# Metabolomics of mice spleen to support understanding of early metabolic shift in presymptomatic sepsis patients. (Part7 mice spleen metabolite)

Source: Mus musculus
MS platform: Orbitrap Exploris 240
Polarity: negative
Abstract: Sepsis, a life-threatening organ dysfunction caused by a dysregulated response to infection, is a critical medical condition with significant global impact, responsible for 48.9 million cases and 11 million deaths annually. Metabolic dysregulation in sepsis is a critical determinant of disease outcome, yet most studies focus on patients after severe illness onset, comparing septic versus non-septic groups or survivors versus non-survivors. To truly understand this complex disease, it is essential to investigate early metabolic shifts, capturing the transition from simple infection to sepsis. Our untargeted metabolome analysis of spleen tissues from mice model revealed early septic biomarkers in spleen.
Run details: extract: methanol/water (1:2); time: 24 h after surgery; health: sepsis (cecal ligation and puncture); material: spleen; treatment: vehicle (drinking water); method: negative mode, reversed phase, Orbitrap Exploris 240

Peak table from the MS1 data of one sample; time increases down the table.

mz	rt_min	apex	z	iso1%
308.138	6.22	7.6e4	-	-
601.767	6.22	5.7e4	-	-
227.894	6.23	1.5e5	-	-
330.167	6.23	1.3e5	-	-
302.172	6.23	1.2e5	-	-
127.870	6.23	9.0e4	-	-
387.225	6.23	7.1e4	-	-
380.146	6.23	6.9e4	-	-
425.198	6.23	5.4e4	-	-
726.380	6.23	5.3e4	-	-
501.218	6.24	2.8e5	-	-
790.390	6.24	2.3e5	1	50
423.202	6.24	1.6e5	-	-
215.869	6.24	1.4e5	-	-
402.150	6.24	1.2e5	-	-
450.221	6.24	9.6e4	-	-
331.141	6.24	9.5e4	-	-
400.134	6.24	9.4e4	-	-
322.118	6.24	9.3e4	-	-
372.133	6.24	8.0e4	-	-
450.150	6.24	7.0e4	-	-
373.209	6.24	6.4e4	-	-
444.197	6.25	2.6e5	1	18
366.180	6.25	2.4e5	1	16
406.050	6.25	1.8e5	1	19
322.141	6.25	1.5e5	-	-
498.341	6.25	1.2e5	-	-
396.021	6.25	1.0e5	-	-
387.189	6.25	9.3e4	-	-
375.121	6.25	7.3e4	-	-
376.209	6.25	6.8e4	-	-
460.191	6.25	5.5e4	-	-
391.199	6.25	5.1e4	-	-
341.183	6.26	1.9e5	1	16
389.183	6.26	1.0e5	-	-
315.096	6.26	9.3e4	-	-
275.104	6.26	8.3e4	-	-
392.031	6.26	7.8e4	-	-
407.107	6.26	6.7e4	-	-
553.300	6.26	6.5e4	1	25
347.033	6.26	6.1e4	-	-
538.300	6.27	3.7e5	1	24
814.350	6.27	1.6e5	1	46
805.926	6.27	1.4e5	2	102
525.268	6.27	1.3e5	-	-
458.299	6.27	1.2e5	-	-
429.235	6.27	5.6e4	-	-
158.082	6.27	5.6e4	-	-
164.072	6.29	1.4e5	-	-
301.081	6.29	1.3e5	-	-
323.125	6.29	1.2e5	-	-
379.024	6.29	1.1e5	-	-
777.861	6.29	6.9e4	-	-
630.296	6.30	4.6e5	2	66
372.214	6.30	2.5e5	-	-
358.198	6.30	1.8e5	-	-
414.186	6.30	1.5e5	-	-
311.943	6.30	1.3e5	-	-
605.295	6.30	1.0e5	-	-
387.138	6.30	1.0e5	-	-
820.433	6.30	1.0e5	-	-
775.319	6.30	8.9e4	-	-
513.341	6.30	7.1e4	-	-
742.343	6.30	6.2e4	-	-
332.164	6.30	6.1e4	-	-
778.928	6.31	1.7e5	2	67
336.170	6.31	1.5e5	-	-
503.309	6.31	1.3e5	-	-
354.021	6.32	4.8e5	-	-
319.052	6.32	4.6e5	1	15
513.237	6.32	4.4e5	-	-
300.193	6.32	4.3e5	1	16
230.153	6.32	3.6e5	-	-
355.028	6.32	2.6e5	1	20
370.084	6.32	2.5e5	-	-
372.083	6.32	2.5e5	1	17
556.241	6.32	2.3e5	-	-
346.198	6.32	2.2e5	-	-
515.239	6.32	2.2e5	-	-
475.011	6.32	2.1e5	-	-
546.212	6.32	1.4e5	-	-
571.214	6.32	1.1e5	1	34
318.044	6.32	1.1e5	-	-
626.224	6.32	1.1e5	-	-
362.054	6.32	1.0e5	-	-
556.298	6.32	1.0e5	-	-
359.114	6.32	1.0e5	-	-
387.056	6.32	1.0e5	-	-
689.399	6.32	1.0e5	-	-
529.283	6.32	9.6e4	-	-
428.288	6.32	8.8e4	-	-
403.220	6.32	8.4e4	-	-
377.027	6.32	8.3e4	-	-
407.194	6.32	7.3e4	-	-
378.034	6.32	6.9e4	-	-
465.055	6.32	6.5e4	-	-
342.058	6.32	6.3e4	-	-
357.214	6.32	5.7e4	-	-
378.203	6.33	4.7e5	1	21
512.230	6.33	3.4e5	-	-
328.073	6.33	3.4e5	-	-
356.017	6.33	2.8e5	-	-
185.166	6.33	2.4e5	-	-
345.125	6.33	2.3e5	-	-
523.314	6.33	2.2e5	-	-
397.068	6.33	2.0e5	-	-
365.131	6.33	1.9e5	-	-
265.133	6.33	1.7e5	-	-
536.310	6.33	1.7e5	-	-
274.120	6.33	1.5e5	-	-
358.083	6.33	1.2e5	-	-
314.134	6.33	1.2e5	-	-
415.220	6.33	9.6e4	-	-
342.122	6.33	9.0e4	-	-
298.177	6.33	8.7e4	-	-
203.087	6.33	8.5e4	-	-
542.999	6.33	8.0e4	-	-
806.442	6.33	7.0e4	-	-
255.152	6.33	6.8e4	-	-
487.012	6.33	6.7e4	-	-
480.208	6.33	6.6e4	-	-
287.114	6.33	6.5e4	-	-
316.151	6.33	6.4e4	-	-
741.402	6.33	6.1e4	-	-
433.044	6.33	5.4e4	-	-
576.226	6.34	2.2e5	-	-
314.209	6.34	2.0e5	-	-
727.336	6.34	1.4e5	-	-
560.367	6.34	1.0e5	-	-
442.066	6.34	9.3e4	-	-
796.414	6.34	7.9e4	-	-
320.162	6.34	7.5e4	-	-
359.173	6.34	6.7e4	-	-
438.073	6.34	6.3e4	-	-
290.115	6.35	4.2e5	-	-
834.904	6.35	2.0e5	-	-
859.945	6.35	1.3e5	-	-
165.019	6.36	3.7e5	1	9
691.817	6.36	1.4e5	2	74
121.029	6.36	1.3e5	-	-
625.819	6.37	2.8e5	2	68
505.192	6.37	2.7e5	-	-
427.175	6.37	1.7e5	1	25
493.303	6.37	1.4e5	-	-
454.195	6.37	1.2e5	-	-
691.392	6.37	1.1e5	1	43
388.005	6.37	9.4e4	-	-
701.421	6.37	6.0e4	-	-
391.199	6.37	5.6e4	-	-
718.411	6.37	5.6e4	-	-
408.063	6.38	2.9e5	1	22
331.141	6.38	2.1e5	-	-
398.034	6.38	2.1e5	-	-
260.104	6.38	2.0e5	-	-
402.178	6.38	1.9e5	-	-
595.271	6.38	1.8e5	-	-
259.130	6.38	1.6e5	-	-
527.287	6.38	1.5e5	-	-
517.255	6.38	1.4e5	-	-
648.301	6.38	1.3e5	2	90
679.822	6.38	1.2e5	2	62
762.429	6.38	1.1e5	1	38
528.268	6.38	1.0e5	-	-
481.279	6.38	9.7e4	-	-
833.468	6.38	7.4e4	-	-
772.458	6.38	7.3e4	-	-
377.133	6.38	6.9e4	-	-
363.065	6.38	6.6e4	-	-
519.248	6.38	6.6e4	-	-
389.013	6.38	5.2e4	-	-
364.188	6.39	3.0e5	1	16
755.367	6.39	3.0e5	2	82
444.197	6.39	2.6e5	1	17
125.873	6.39	1.7e5	-	-
803.367	6.39	9.2e4	2	51
401.204	6.39	7.3e4	-	-
949.457	6.39	6.5e4	-	-
463.220	6.39	5.7e4	-	-
783.878	6.41	4.2e5	2	88
293.114	6.41	2.9e5	-	-
261.088	6.41	2.5e5	-	-
709.859	6.41	1.9e5	2	94
344.219	6.41	1.9e5	1	20
772.845	6.41	9.4e4	2	93
374.045	6.41	8.5e4	-	-
376.209	6.41	6.6e4	-	-
393.199	6.41	6.3e4	-	-
473.208	6.41	6.1e4	-	-
368.177	6.41	5.8e4	-	-
304.130	6.42	3.4e5	1	17
340.118	6.42	3.3e5	-	-
406.050	6.42	2.6e5	-	-
315.096	6.42	2.4e5	-	-
419.042	6.42	2.2e5	1	21
690.347	6.42	2.0e5	-	-
409.014	6.42	1.5e5	-	-
375.121	6.42	1.4e5	-	-
336.106	6.42	1.0e5	-	-
342.107	6.42	9.3e4	-	-
376.040	6.42	7.3e4	-	-
396.022	6.43	1.6e5	-	-
257.913	6.43	6.2e4	-	-
778.459	6.44	1.5e5	1	40
651.302	6.44	9.6e4	-	-
407.144	6.45	4.0e5	1	22
788.935	6.45	3.4e5	2	91
438.073	6.45	3.4e5	1	16
715.824	6.45	2.2e5	2	71
428.045	6.45	2.1e5	-	-
383.047	6.45	1.8e5	-	-
393.076	6.45	1.7e5	-	-
361.138	6.45	1.4e5	-	-
761.386	6.45	9.2e4	-	-
418.016	6.45	7.0e4	-	-
430.041	6.45	6.1e4	-	-
235.109	6.45	5.8e4	-	-
420.013	6.45	5.6e4	-	-
330.204	6.46	3.4e5	-	-
332.125	6.46	3.0e5	-	-
232.119	6.46	1.1e5	-	-
419.242	6.46	8.0e4	-	-
334.178	6.46	7.1e4	-	-
146.082	6.46	5.8e4	-	-
314.209	6.47	3.7e5	-	-
213.964	6.47	1.4e5	-	-
428.202	6.47	1.2e5	-	-
427.220	6.47	9.2e4	-	-
388.094	6.48	4.7e5	1	17
378.065	6.48	2.9e5	-	-
436.134	6.48	1.6e5	-	-
322.141	6.48	1.3e5	-	-
848.417	6.48	1.2e5	2	88
358.118	6.48	1.0e5	-	-
368.036	6.48	9.4e4	-	-
343.096	6.48	8.7e4	-	-
380.062	6.48	7.9e4	-	-
357.214	6.48	7.3e4	-	-
311.159	6.48	7.2e4	-	-
780.365	6.48	7.2e4	-	-
369.044	6.48	6.4e4	-	-
368.142	6.49	1.3e5	-	-
686.830	6.49	1.1e5	2	62
890.979	6.49	1.0e5	2	94
395.161	6.49	9.8e4	-	-
348.158	6.49	7.8e4	-	-
396.022	6.51	3.5e5	-	-
375.121	6.51	3.5e5	-	-
419.197	6.51	2.7e5	-	-
456.295	6.51	2.4e5	-	-
371.267	6.51	1.8e5	-	-
398.019	6.51	1.4e5	-	-
271.166	6.51	1.1e5	-	-
784.365	6.51	8.7e4	-	-
329.115	6.51	7.8e4	-	-
427.256	6.51	7.6e4	-	-
361.053	6.51	7.5e4	-	-
499.239	6.52	4.3e5	1	25
318.110	6.52	2.7e5	-	-
421.223	6.52	2.4e5	1	24
448.242	6.52	1.5e5	1	24
596.313	6.52	1.1e5	-	-
431.251	6.52	7.8e4	-	-
444.228	6.52	5.2e4	-	-
377.133	6.53	4.3e5	1	14
363.065	6.53	3.9e5	-	-
385.246	6.53	3.5e5	1	19
626.205	6.53	3.3e5	-	-
649.394	6.53	3.0e5	-	-
331.128	6.53	3.0e5	-	-
300.193	6.53	2.5e5	-	-
388.005	6.53	2.2e5	-	-
307.130	6.53	2.2e5	-	-
353.036	6.53	2.1e5	-	-
399.273	6.53	1.9e5	-	-
230.997	6.53	1.8e5	-	-
389.013	6.53	1.5e5	-	-
390.002	6.53	1.4e5	-	-
399.115	6.53	1.3e5	-	-
365.065	6.53	1.2e5	-	-
404.068	6.53	1.0e5	-	-
431.053	6.53	1.0e5	-	-
406.067	6.53	1.0e5	-	-
362.057	6.53	1.0e5	-	-
508.995	6.53	9.4e4	-	-
391.009	6.53	8.9e4	-	-
348.118	6.53	8.5e4	-	-
550.252	6.53	7.1e4	-	-
379.109	6.53	6.7e4	-	-
392.219	6.53	6.3e4	-	-
476.050	6.53	6.0e4	-	-
257.049	6.53	5.7e4	-	-
355.033	6.53	5.6e4	-	-
352.028	6.53	5.2e4	-	-
421.040	6.53	5.2e4	-	-
916.461	6.54	2.0e5	3	139
443.252	6.54	1.9e5	-	-
440.035	6.54	1.7e5	-	-
816.427	6.54	1.2e5	-	-
608.367	6.54	1.1e5	-	-
362.172	6.54	1.0e5	-	-
430.006	6.54	8.2e4	-	-
112.988	6.54	8.0e4	-	-
878.119	6.54	7.7e4	3	162
409.105	6.54	7.1e4	-	-
358.198	6.54	6.8e4	-	-
378.203	6.54	6.3e4	-	-
414.236	6.54	5.9e4	-	-
396.039	6.54	5.4e4	-	-
188.093	6.54	5.3e4	-	-
760.425	6.55	1.0e5	-	-
471.139	6.55	8.5e4	-	-
528.230	6.55	7.6e4	-	-
786.400	6.55	5.2e4	-	-
343.199	6.56	2.3e5	1	16
867.922	6.56	7.7e4	2	127
447.074	6.57	1.9e5	-	-
573.764	6.57	1.5e5	2	56
416.144	6.57	1.5e5	-	-
366.180	6.57	1.0e5	-	-
833.957	6.57	7.7e4	-	-
393.200	6.57	7.4e4	-	-
538.245	6.58	2.4e5	2	65
472.058	6.58	2.0e5	-	-
316.188	6.58	1.9e5	-	-
654.335	6.58	1.8e5	2	43
427.060	6.58	1.4e5	-	-
462.029	6.58	1.0e5	-	-
334.177	6.58	9.6e4	-	-
441.129	6.58	9.5e4	-	-
402.076	6.58	7.6e4	-	-
430.181	6.58	7.3e4	-	-
258.146	6.58	7.1e4	-	-
357.164	6.59	3.1e5	1	19
375.171	6.59	3.1e5	-	-
571.314	6.59	1.7e5	-	-
395.122	6.59	1.2e5	-	-
403.200	6.59	1.2e5	-	-
725.409	6.59	8.7e4	-	-
279.148	6.59	7.9e4	-	-
924.932	6.59	5.8e4	-	-
286.177	6.60	4.4e5	1	18
576.239	6.60	3.4e5	-	-
413.204	6.60	3.1e5	-	-
343.096	6.60	2.9e5	-	-
368.036	6.60	2.7e5	-	-
645.811	6.60	2.4e5	2	57
311.159	6.60	2.3e5	-	-
370.033	6.60	1.8e5	-	-
333.068	6.60	1.8e5	-	-
386.099	6.60	1.5e5	-	-
342.088	6.60	1.4e5	-	-
369.044	6.60	1.3e5	-	-
456.295	6.60	1.2e5	-	-
345.096	6.60	1.2e5	-	-
359.141	6.60	1.1e5	-	-
379.146	6.60	1.0e5	-	-
411.084	6.60	1.0e5	-	-
485.224	6.60	9.5e4	-	-
384.099	6.60	9.3e4	-	-
401.071	6.60	8.4e4	-	-
371.041	6.60	8.2e4	-	-
376.070	6.60	8.2e4	-	-
414.187	6.60	8.1e4	-	-
489.027	6.60	7.7e4	-	-
332.060	6.60	7.6e4	-	-
456.081	6.60	7.0e4	-	-
400.170	6.60	5.8e4	-	-
445.231	6.60	5.2e4	-	-
479.190	6.61	4.0e5	-	-
462.200	6.61	2.1e5	-	-
366.146	6.61	1.8e5	-	-
475.177	6.61	1.7e5	-	-
416.194	6.61	1.7e5	-	-
452.171	6.61	1.7e5	1	34
272.161	6.61	1.0e5	-	-
655.415	6.61	5.9e4	-	-
485.259	6.61	5.5e4	-	-
391.043	6.61	5.3e4	-	-
517.196	6.63	1.5e5	-	-
519.208	6.63	1.0e5	-	-
360.214	6.63	7.4e4	-	-
467.260	6.63	7.2e4	-	-
314.209	6.63	6.8e4	-	-
428.202	6.63	5.7e4	-	-
373.123	6.64	1.5e5	-	-
555.315	6.64	1.2e5	1	30
909.937	6.64	5.4e4	2	73
511.239	6.64	5.3e4	-	-
100.934	6.65	3.8e5	-	-
259.130	6.65	3.5e5	-	-
390.204	6.65	1.8e5	1	18
229.119	6.65	5.9e4	-	-
326.209	6.66	3.7e5	1	15
292.130	6.66	2.0e5	-	-
334.123	6.66	1.8e5	1	21
279.084	6.66	1.7e5	-	-
316.188	6.66	1.3e5	-	-
360.196	6.66	1.2e5	-	-
440.202	6.66	1.0e5	-	-
112.988	6.66	8.8e4	-	-
